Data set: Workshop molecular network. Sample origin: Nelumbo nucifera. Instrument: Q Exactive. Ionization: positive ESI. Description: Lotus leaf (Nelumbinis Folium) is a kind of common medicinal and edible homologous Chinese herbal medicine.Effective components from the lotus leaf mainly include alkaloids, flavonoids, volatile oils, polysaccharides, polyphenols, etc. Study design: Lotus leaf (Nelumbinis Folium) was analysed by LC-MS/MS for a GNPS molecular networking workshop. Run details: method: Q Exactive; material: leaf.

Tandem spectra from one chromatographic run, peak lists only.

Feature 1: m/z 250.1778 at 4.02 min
main peaks: 164.920, 98.984, 191.085, 80.948, 250.177, 161.096, 219.080. other peaks: 107.967, 64.978, 180.894, 62.982, 96.922, 236.083, 219.099, 112.896, 220.087, 104.107, 98.919, 123.941, 114.893, 104.993, 162.099.

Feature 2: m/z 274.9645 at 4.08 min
main peaks: 149.018, 64.978, 80.948, 107.049. other peaks: 256.104, 62.982, 108.053, 103.013, 90.977, 273.131, 120.987, 164.920, 147.003, 162.063, 161.059, 257.107, 107.967, 124.047, 82.945, 140.959, 206.908, 185.057.

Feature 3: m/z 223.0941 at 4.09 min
main peaks: 164.920. other peaks: 80.948, 96.922, 107.967, 223.094, 62.983, 104.992, 98.919, 149.023, 221.115, 166.916, 221.076, 132.987, 90.977, 64.978, 82.945, 205.008, 203.052, 57.071, 134.041, 133.037, 111.081.

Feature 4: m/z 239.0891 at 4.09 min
main peaks: 239.089. other peaks: 104.993, 90.977, 180.894, 62.982, 172.979, 64.978, 164.920, 80.948, 144.988, 237.146, 107.967, 219.099, 237.109, 81.070, 148.983, 95.086, 118.971, 89.060, 82.945, 223.018, 83.086.

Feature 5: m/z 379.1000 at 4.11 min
main peaks: 107.967, 90.977, 158.964, 164.920. other peaks: 80.948, 82.945, 175.954, 149.018, 64.978, 184.889, 128.953, 106.951, 62.982, 118.972, 217.067, 224.875, 177.091, 123.941, 362.116, 285.891, 166.915, 96.922.

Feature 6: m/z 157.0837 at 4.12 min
main peaks: 90.977, 157.083. other peaks: 62.982, 110.072, 53.039, 141.000, 95.050, 84.960, 116.972, 58.066, 105.045, 119.019, 142.035, 145.035, 110.987, 95.086, 155.154, 111.968.

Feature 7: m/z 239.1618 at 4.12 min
main peaks: 104.992, 239.161, 90.977. other peaks: 180.894, 62.982, 144.987, 172.979, 80.948, 64.978, 164.920, 82.945, 81.070, 57.070, 107.967, 118.971, 132.987, 120.987, 237.146, 223.017, 148.982, 215.955, 103.014.

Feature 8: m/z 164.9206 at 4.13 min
main peaks: 119.019, 164.920, 101.009. other peaks: 120.081, 104.964, 133.035, 80.948, 137.029, 120.020, 86.993, 68.983, 105.004, 132.958, 88.969, 84.960, 62.982, 90.948, 150.969, 72.938, 98.976, 74.953, 163.039.

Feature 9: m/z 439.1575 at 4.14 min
main peaks: 439.157, 90.977. other peaks: 80.948, 107.967, 158.964, 82.945, 149.018, 64.978, 371.071, 216.922, 164.920, 135.003, 128.953, 218.920, 307.114, 175.954, 209.018, 98.919, 226.951, 62.982, 96.922, 229.031.

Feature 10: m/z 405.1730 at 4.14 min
main peaks: 405.172, 107.967. other peaks: 64.978, 80.948, 164.920, 90.977, 135.003, 82.945, 149.018, 184.889, 344.998, 200.974, 128.953, 123.941, 200.953, 166.917, 132.987, 360.024, 204.913, 218.919, 62.982, 158.963.

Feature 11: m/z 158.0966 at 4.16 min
main peaks: 90.977, 158.096. other peaks: 116.047, 113.964, 53.039, 145.034, 62.982, 141.000, 72.938, 119.019, 95.049, 128.019, 72.045, 84.960, 114.956, 116.972, 110.071, 131.974, 132.081, 101.009, 110.988, 127.979.

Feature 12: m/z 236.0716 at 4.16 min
main peaks: 98.919, 107.967, 149.010, 82.945, 80.948, 219.099, 62.982, 90.977. other peaks: 166.915, 176.058, 64.978, 203.052, 148.967, 57.070, 162.043, 193.055, 100.917, 179.106, 150.014, 133.016, 175.045, 218.080.

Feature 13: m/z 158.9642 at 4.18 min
main peaks: 90.977, 116.047. other peaks: 113.964, 128.019, 145.034, 157.084, 119.019, 72.938, 133.035, 53.039, 141.000, 100.025, 62.982, 116.972, 72.045, 142.035, 95.049, 131.974, 101.008, 146.030, 110.009, 114.956.

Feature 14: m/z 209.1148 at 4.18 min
main peaks: 82.945, 80.948, 209.114. other peaks: 62.982, 64.978, 90.977, 107.967, 144.987, 149.019, 207.119, 104.993, 193.009, 207.099, 123.941, 109.065, 191.106, 132.987, 177.024, 84.960, 192.962, 207.138, 175.045.

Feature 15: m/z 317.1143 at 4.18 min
main peaks: 164.920, 107.967, 80.948. other peaks: 180.894, 149.018, 315.141, 102.092, 64.978, 96.922, 62.982, 90.977, 135.003, 163.034, 277.128, 249.061, 164.992, 147.002, 216.123, 315.178, 123.940, 82.945, 284.134.

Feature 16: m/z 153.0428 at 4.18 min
main peaks: 119.019, 121.016, 120.020, 101.009. other peaks: 86.993, 68.983, 105.003, 137.029, 103.006, 84.960, 88.991, 102.009, 107.001, 133.034, 139.026, 70.980, 87.994, 136.009, 104.964, 135.032, 69.983, 106.004.

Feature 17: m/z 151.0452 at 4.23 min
main peaks: 119.019, 101.009, 68.983. other peaks: 86.993, 120.020, 137.029, 133.034, 105.003, 102.009, 84.960, 121.016, 69.983, 73.014, 87.994, 103.006, 91.024, 104.964, 115.024, 134.035, 138.030, 135.031, 106.004.

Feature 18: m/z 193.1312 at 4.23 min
main peaks: 161.029, 107.967, 147.023, 159.050, 133.035, 149.030, 175.045, 147.050, 98.976, 64.978. other peaks: 84.960, 145.035, 179.022, 177.024, 62.982, 119.019, 147.013, 193.131, 163.045, 105.003, 131.019, 86.993.

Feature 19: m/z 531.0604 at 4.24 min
main peaks: 401.035, 361.039, 359.025, 107.967, 80.948, 377.026, 90.977, 383.024, 360.026, 362.042, 402.038, 395.026, 411.017. other peaks: 385.037, 413.032, 82.945, 379.048, 403.044, 64.978, 158.963, 323.014, 437.034.

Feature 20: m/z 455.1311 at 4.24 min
main peaks: 80.948, 107.967, 90.977, 151.075, 164.920, 82.945. other peaks: 232.907, 149.018, 123.940, 289.128, 96.922, 128.953, 158.963, 64.978, 216.922, 189.024, 143.019, 185.044, 252.903, 176.961, 232.990, 135.003.

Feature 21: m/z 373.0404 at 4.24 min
main peaks: 107.967, 90.977, 80.948, 359.025, 64.978, 82.945, 331.031. other peaks: 164.920, 220.934, 361.038, 349.039, 178.958, 91.058, 360.026, 180.894, 209.018, 73.047, 123.941, 371.166, 103.013, 332.034, 333.024.

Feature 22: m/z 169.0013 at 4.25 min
main peaks: 121.016, 84.960, 136.009, 154.019, 103.006. other peaks: 101.950, 135.032, 88.991, 139.027, 138.006, 137.010, 107.001, 169.001, 121.993, 70.980, 116.986, 98.976, 102.971, 154.985, 119.960, 156.017, 155.020.

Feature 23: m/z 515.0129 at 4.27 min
main peaks: 377.017, 395.027, 375.001, 80.948, 107.967. other peaks: 359.007, 90.977, 393.012, 378.021, 401.033, 361.040, 82.945, 272.065, 158.964, 396.032, 376.006, 294.878, 383.022, 85.029, 226.952, 182.033, 405.011.

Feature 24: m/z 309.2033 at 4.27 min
main peaks: 80.948, 107.967, 164.920, 309.202, 201.019, 90.977, 64.978. other peaks: 82.945, 185.045, 84.960, 128.953, 173.020, 226.003, 230.016, 186.923, 204.932, 245.014, 184.888, 188.955, 96.922, 224.989, 56.965.

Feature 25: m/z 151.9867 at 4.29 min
main peaks: 119.019, 101.009, 84.960, 68.983. other peaks: 86.993, 121.016, 120.020, 103.006, 137.029, 101.950, 133.034, 105.003, 102.009, 70.980, 88.953, 88.991, 69.983, 87.994, 73.014, 91.024, 102.970, 98.976.

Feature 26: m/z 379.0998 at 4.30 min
main peaks: 80.948, 107.967, 90.977, 164.920, 232.928. other peaks: 82.945, 214.917, 158.963, 250.939, 64.978, 96.922, 217.068, 235.008, 204.933, 149.018, 249.060, 297.063, 185.042, 226.891, 177.053, 329.829, 84.960.

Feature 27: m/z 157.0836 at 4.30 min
main peaks: 84.960, 90.977, 157.084. other peaks: 119.019, 88.953, 98.976, 110.987, 142.035, 110.071, 101.950, 145.034, 56.965, 108.990, 92.950, 92.977, 74.931, 116.986, 101.009, 128.998, 102.970, 53.039, 141.000.

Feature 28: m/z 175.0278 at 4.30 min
main peaks: 84.960, 149.012, 56.965, 131.001, 128.019. other peaks: 100.991, 159.050, 98.976, 119.019, 107.967, 145.035, 161.029, 117.040, 116.071, 114.956, 86.993, 105.003, 131.055, 113.964, 110.009, 70.066, 116.972.

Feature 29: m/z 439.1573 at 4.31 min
main peaks: 439.157, 80.948. other peaks: 107.967, 90.977, 82.945, 219.018, 149.018, 237.028, 96.922, 234.950, 158.963, 203.053, 287.042, 437.190, 229.032, 164.921, 413.076, 98.919, 434.065, 269.034, 64.978, 271.806.

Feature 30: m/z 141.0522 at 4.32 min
main peaks: 128.019, 84.960, 70.981, 116.972, 121.016, 100.025, 82.014, 110.009, 88.953, 56.965, 68.983, 108.990, 88.991, 86.993, 119.019, 118.967, 90.980. other peaks: 103.006, 93.022, 98.976, 105.003, 101.009.

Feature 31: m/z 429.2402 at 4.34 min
main peaks: 90.977, 80.948, 158.964, 82.945, 294.878, 164.920, 232.927. other peaks: 107.967, 214.917, 96.922, 226.951, 250.938, 64.978, 232.071, 226.891, 192.939, 149.018, 377.018, 246.943, 106.951, 427.193, 161.912.

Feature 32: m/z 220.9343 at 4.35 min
main peaks: 90.977, 84.960, 133.037. other peaks: 100.991, 146.069, 175.028, 160.084, 203.022, 117.042, 133.017, 56.965, 115.007, 98.976, 187.045, 193.038, 189.043, 176.116, 177.007, 205.056, 119.002, 82.945, 219.174.

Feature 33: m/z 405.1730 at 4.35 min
main peaks: 405.172, 80.948, 90.977. other peaks: 82.945, 107.967, 220.934, 359.023, 377.033, 64.978, 164.920, 206.929, 224.938, 331.029, 222.899, 378.033, 375.002, 232.928, 123.941, 186.923, 204.934, 214.917, 278.973.

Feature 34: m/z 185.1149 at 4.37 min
main peaks: 101.950, 84.960, 185.115, 119.960. other peaks: 88.953, 170.963, 152.952, 169.001, 56.965, 151.986, 137.971, 173.065, 134.942, 133.976, 98.976, 161.029, 131.019, 116.986, 102.969, 138.006, 105.034, 106.964.

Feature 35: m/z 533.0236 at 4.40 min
main peaks: 377.017, 375.002, 395.028. other peaks: 80.948, 359.005, 90.977, 393.013, 378.021, 107.967, 376.005, 340.997, 396.030, 82.945, 401.029, 405.010, 426.995, 417.015, 360.014, 403.045, 356.991, 391.032, 374.960.

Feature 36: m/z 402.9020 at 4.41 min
main peaks: 90.977, 220.934. other peaks: 80.948, 232.928, 107.967, 204.933, 82.945, 284.937, 214.917, 206.929, 186.923, 240.911, 222.898, 224.939, 250.938, 84.960, 306.897, 375.003, 290.918, 272.907, 204.955, 222.943.

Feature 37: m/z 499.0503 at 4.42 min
main peaks: 90.977, 323.016, 80.948, 359.024, 107.967, 361.040, 294.877, 158.964, 220.934. other peaks: 377.034, 232.928, 282.904, 82.945, 401.032, 324.020, 323.077, 360.026, 278.897, 375.002, 226.950, 234.950, 331.029.

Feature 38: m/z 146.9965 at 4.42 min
main peaks: 84.960. other peaks: 119.019, 100.025, 98.976, 133.034, 82.014, 101.009, 102.970, 56.965, 116.986, 114.040, 102.022, 84.081, 118.035, 120.020, 101.026, 115.024, 137.029, 84.012, 134.036, 91.024, 83.015.

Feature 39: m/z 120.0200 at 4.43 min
main peaks: 84.960, 68.983, 70.981, 86.993, 56.965. other peaks: 88.953, 69.983, 88.991, 101.009, 105.003, 87.994, 102.970, 73.014, 101.950, 82.014, 107.001, 71.952, 86.956, 103.006, 120.020, 91.024, 85.963.

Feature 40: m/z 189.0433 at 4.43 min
main peaks: 84.960, 146.060. other peaks: 98.976, 56.965, 102.971, 116.986, 161.030, 100.991, 160.923, 143.001, 175.045, 161.012, 163.027, 144.081, 173.066, 119.019, 189.042, 159.050, 105.004, 175.028, 86.993, 117.040.

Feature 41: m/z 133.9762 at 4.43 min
main peaks: 84.960. other peaks: 68.983, 119.019, 101.009, 86.993, 98.976, 70.980, 69.983, 102.970, 121.016, 105.003, 56.965, 88.991, 82.014, 103.006, 120.020, 73.014, 102.009, 87.994, 116.986, 101.950, 100.025.

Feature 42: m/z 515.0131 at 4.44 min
main peaks: 377.017, 375.002, 395.028. other peaks: 359.006, 393.012, 378.020, 80.948, 90.977, 272.064, 376.006, 347.006, 107.967, 191.039, 353.091, 340.994, 405.011, 356.990, 182.033, 85.029, 396.032, 263.059, 82.945.

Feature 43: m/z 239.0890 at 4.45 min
main peaks: 239.088, 84.960, 90.977. other peaks: 206.929, 222.899, 224.935, 188.918, 107.967, 104.992, 204.889, 160.923, 226.929, 56.965, 211.027, 98.976, 100.991, 178.934, 194.905, 208.961, 213.007, 175.027, 102.970.

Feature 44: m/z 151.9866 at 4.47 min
main peaks: 84.960, 119.019, 101.009. other peaks: 68.983, 86.993, 121.016, 88.953, 120.020, 101.950, 102.970, 105.003, 137.029, 70.981, 103.006, 116.986, 98.976, 133.034, 102.009, 56.965, 88.991, 69.983, 106.964.

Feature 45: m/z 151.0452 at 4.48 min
main peaks: 84.960, 119.019. other peaks: 101.009, 68.983, 98.976, 86.993, 101.950, 120.020, 137.029, 105.003, 102.970, 133.034, 116.986, 102.009, 88.953, 121.016, 56.965, 85.963, 86.956, 69.983, 91.024, 119.960.

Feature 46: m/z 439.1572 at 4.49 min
main peaks: 439.157, 90.977. other peaks: 80.948, 234.949, 107.967, 106.951, 219.018, 204.933, 220.934, 186.923, 307.114, 203.052, 232.928, 240.931, 214.918, 64.978, 237.028, 114.065.

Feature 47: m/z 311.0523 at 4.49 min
main peaks: 284.128, 90.977, 269.117, 84.960, 164.920, 232.928, 224.989. other peaks: 235.002, 80.948, 107.967, 297.065, 233.994, 283.133, 225.996, 56.965, 186.922, 253.075, 204.933, 214.918, 206.117, 266.932, 98.976.

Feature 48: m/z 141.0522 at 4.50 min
main peaks: 116.972, 84.960, 118.967, 128.019, 88.953, 56.965, 70.981. other peaks: 82.014, 121.016, 100.025, 110.009, 68.983, 86.993, 88.991, 98.976, 119.019, 57.935, 108.990, 101.009, 103.006, 90.980, 98.962.

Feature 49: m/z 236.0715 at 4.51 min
main peaks: 84.960, 216.950, 100.991. other peaks: 203.022, 133.017, 175.028, 149.011, 218.948, 90.977, 221.033, 56.965, 193.038, 217.952, 107.967, 115.007, 102.971, 98.976, 177.007, 220.981, 204.933, 208.962, 158.996.

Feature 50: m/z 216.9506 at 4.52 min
main peaks: 84.960, 80.948, 216.950, 90.977. other peaks: 82.945, 98.976, 158.928, 204.933, 186.922, 188.956, 176.938, 102.970, 198.939, 155.070, 173.081, 206.966, 116.986, 56.965, 170.963, 111.044, 205.056, 152.953.

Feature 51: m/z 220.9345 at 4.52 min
main peaks: 90.977, 84.960. other peaks: 133.037, 100.991, 146.069, 175.028, 203.022, 133.017, 160.084, 117.042, 56.965, 193.038, 115.007, 98.976, 177.007, 119.002, 158.996, 206.928, 176.116, 189.042, 102.970, 128.986.

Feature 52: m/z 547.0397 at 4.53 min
main peaks: 377.017, 375.002, 90.977, 395.028. other peaks: 378.021, 359.006, 80.948, 393.012, 282.904, 220.934, 82.945, 107.967, 376.005, 396.031, 356.990, 340.997, 405.012, 360.009, 347.006, 394.015, 300.914, 401.017.

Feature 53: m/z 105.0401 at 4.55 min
main peaks: 84.960, 56.965, 70.981. other peaks: 68.983, 86.993, 88.005, 70.998, 71.952, 58.998, 91.024, 83.026, 73.014, 97.010, 89.009, 88.991, 88.953, 85.963, 92.031, 102.970, 77.009, 86.956, 69.983.

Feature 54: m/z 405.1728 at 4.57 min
main peaks: 405.172, 90.977, 80.948. other peaks: 220.933, 232.928, 377.022, 82.945, 359.024, 375.002, 250.939, 204.933, 107.967, 206.928, 272.907, 214.917, 306.896, 186.922, 378.034, 84.960, 149.018, 222.899, 290.918.

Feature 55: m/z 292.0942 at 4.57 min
main peaks: 185.044, 90.977, 143.046. other peaks: 84.960, 186.050, 204.933, 186.922, 246.943, 80.948, 232.928, 98.976, 233.106, 56.965, 232.963, 272.907, 250.938, 233.993, 222.942, 224.988, 228.932, 251.116, 235.001.

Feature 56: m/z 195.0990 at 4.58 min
main peaks: 98.976, 84.960, 149.012, 131.001, 116.986, 177.007, 56.965. other peaks: 100.991, 144.992, 134.996, 146.996, 167.022, 161.012, 179.022, 64.978, 163.002, 163.027, 119.002, 101.950, 166.985, 114.956, 102.970.

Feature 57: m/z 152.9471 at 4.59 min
main peaks: 84.960, 119.019. other peaks: 88.953, 121.016, 101.009, 120.020, 102.970, 101.950, 104.948, 106.964, 68.983, 86.993, 116.986, 70.981, 103.006, 98.976, 56.965, 105.003, 88.991, 137.029, 102.009, 91.941.

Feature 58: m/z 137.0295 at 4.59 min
main peaks: 84.960. other peaks: 119.019, 86.993, 101.008, 102.970, 105.003, 68.983, 91.024, 56.965, 70.981, 98.976, 73.014, 120.020, 88.991, 85.963, 121.016, 88.953, 71.952, 86.956, 116.986, 137.029, 70.998.

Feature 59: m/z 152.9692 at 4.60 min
main peaks: 84.960. other peaks: 119.019, 88.953, 101.950, 121.016, 101.009, 104.948, 106.964, 120.020, 68.983, 102.970, 70.981, 86.993, 116.986, 103.006, 98.976, 56.965, 91.941, 102.009, 88.991, 105.003, 137.029.

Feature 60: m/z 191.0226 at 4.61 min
main peaks: 84.960. other peaks: 98.976, 116.972, 56.965, 175.985, 163.027, 116.986, 159.050, 100.991, 157.975, 118.967, 102.970, 145.966, 177.980, 149.012, 131.002, 114.956, 131.995, 145.017, 161.012, 191.022, 159.970.

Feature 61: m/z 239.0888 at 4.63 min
main peaks: 84.960, 239.088, 222.899. other peaks: 90.977, 204.888, 224.934, 206.928, 107.967, 226.931, 102.971, 56.965, 194.904, 100.991, 176.894, 224.897, 188.918, 213.007, 175.027, 98.976, 174.990, 196.901, 101.950.

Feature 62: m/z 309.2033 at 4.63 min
main peaks: 84.960, 90.977, 204.933, 233.994, 186.922, 232.928, 224.989, 235.001, 218.868, 309.202, 98.976. other peaks: 225.996, 107.967, 56.965, 214.917, 110.975, 251.994, 250.938, 122.071, 253.074, 297.063, 220.884.

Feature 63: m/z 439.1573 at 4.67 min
main peaks: 439.157, 90.977, 80.948. other peaks: 107.967, 82.945, 232.929, 158.964, 204.933, 214.916, 186.923, 307.113, 220.934, 150.054, 96.922, 183.132.
